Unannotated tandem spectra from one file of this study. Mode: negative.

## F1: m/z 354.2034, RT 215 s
#m/z (Th) | Int.
130.087 | 309
354.204 | 999

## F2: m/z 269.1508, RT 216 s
#m/z (Th) | Int.
208.134 | 999
269.152 | 883

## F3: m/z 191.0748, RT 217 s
#m/z (Th) | Int.
191.075 | 999

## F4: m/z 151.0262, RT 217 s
#m/z (Th) | Int.
108.020 | 257
151.026 | 999

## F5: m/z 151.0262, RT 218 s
#m/z (Th) | Int.
108.020 | 254
151.026 | 999

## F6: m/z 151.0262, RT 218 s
#m/z (Th) | Int.
108.021 | 293
151.026 | 999

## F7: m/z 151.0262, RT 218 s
#m/z (Th) | Int.
108.020 | 615
151.026 | 999

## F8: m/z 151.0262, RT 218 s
#m/z (Th) | Int.
108.021 | 638
151.026 | 999

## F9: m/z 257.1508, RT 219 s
#m/z (Th) | Int.
185.166 | 328
257.151 | 999

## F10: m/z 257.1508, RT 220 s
#m/z (Th) | Int.
257.151 | 999

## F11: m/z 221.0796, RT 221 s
#m/z (Th) | Int.
195.100 | 232
221.080 | 999

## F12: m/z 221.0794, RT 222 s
#m/z (Th) | Int.
195.100 | 230
221.079 | 999

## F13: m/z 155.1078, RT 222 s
#m/z (Th) | Int.
155.108 | 999

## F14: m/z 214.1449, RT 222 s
#m/z (Th) | Int.
214.145 | 999

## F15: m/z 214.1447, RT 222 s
#m/z (Th) | Int.
197.118 | 244
214.145 | 999

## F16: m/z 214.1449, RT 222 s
#m/z (Th) | Int.
214.145 | 999

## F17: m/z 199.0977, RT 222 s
#m/z (Th) | Int.
155.108 | 999
199.098 | 111

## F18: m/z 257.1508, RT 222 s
#m/z (Th) | Int.
185.166 | 322
257.151 | 999

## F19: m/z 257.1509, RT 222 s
#m/z (Th) | Int.
185.166 | 376
257.151 | 999

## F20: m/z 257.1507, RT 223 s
#m/z (Th) | Int.
185.166 | 340
257.151 | 999

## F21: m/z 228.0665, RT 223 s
#m/z (Th) | Int.
228.066 | 999

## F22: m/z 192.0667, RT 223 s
#m/z (Th) | Int.
136.040 | 501
192.067 | 999

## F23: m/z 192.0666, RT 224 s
#m/z (Th) | Int.
136.040 | 999
192.067 | 595

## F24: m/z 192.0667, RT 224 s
#m/z (Th) | Int.
136.040 | 518
192.066 | 999

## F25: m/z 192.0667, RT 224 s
#m/z (Th) | Int.
136.041 | 514
192.067 | 999

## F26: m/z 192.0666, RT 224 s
#m/z (Th) | Int.
192.067 | 999

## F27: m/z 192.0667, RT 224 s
#m/z (Th) | Int.
136.040 | 999
192.067 | 652

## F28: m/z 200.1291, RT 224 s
#m/z (Th) | Int.
200.129 | 999

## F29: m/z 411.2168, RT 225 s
#m/z (Th) | Int.
411.217 | 999

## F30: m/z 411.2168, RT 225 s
#m/z (Th) | Int.
375.240 | 659
411.218 | 999

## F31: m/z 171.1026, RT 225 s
#m/z (Th) | Int.
171.103 | 999

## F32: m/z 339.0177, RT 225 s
#m/z (Th) | Int.
112.986 | 56
155.108 | 47
171.103 | 999
172.106 | 100
174.956 | 45
189.113 | 135
192.067 | 83
199.098 | 131
200.129 | 518
201.132 | 58
285.182 | 636
286.185 | 93
300.145 | 185

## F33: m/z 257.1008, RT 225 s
#m/z (Th) | Int.
171.103 | 999
239.090 | 448

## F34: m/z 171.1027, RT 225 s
#m/z (Th) | Int.
171.102 | 999

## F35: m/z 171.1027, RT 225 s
#m/z (Th) | Int.
171.103 | 999

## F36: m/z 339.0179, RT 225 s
#m/z (Th) | Int.
259.061 | 353
339.018 | 999

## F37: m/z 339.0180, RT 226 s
#m/z (Th) | Int.
259.061 | 349
339.018 | 999

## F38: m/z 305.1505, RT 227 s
#m/z (Th) | Int.
305.151 | 999

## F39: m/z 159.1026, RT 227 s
#m/z (Th) | Int.
59.013 | 999
159.103 | 226

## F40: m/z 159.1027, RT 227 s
#m/z (Th) | Int.
155.108 | 515
159.103 | 999
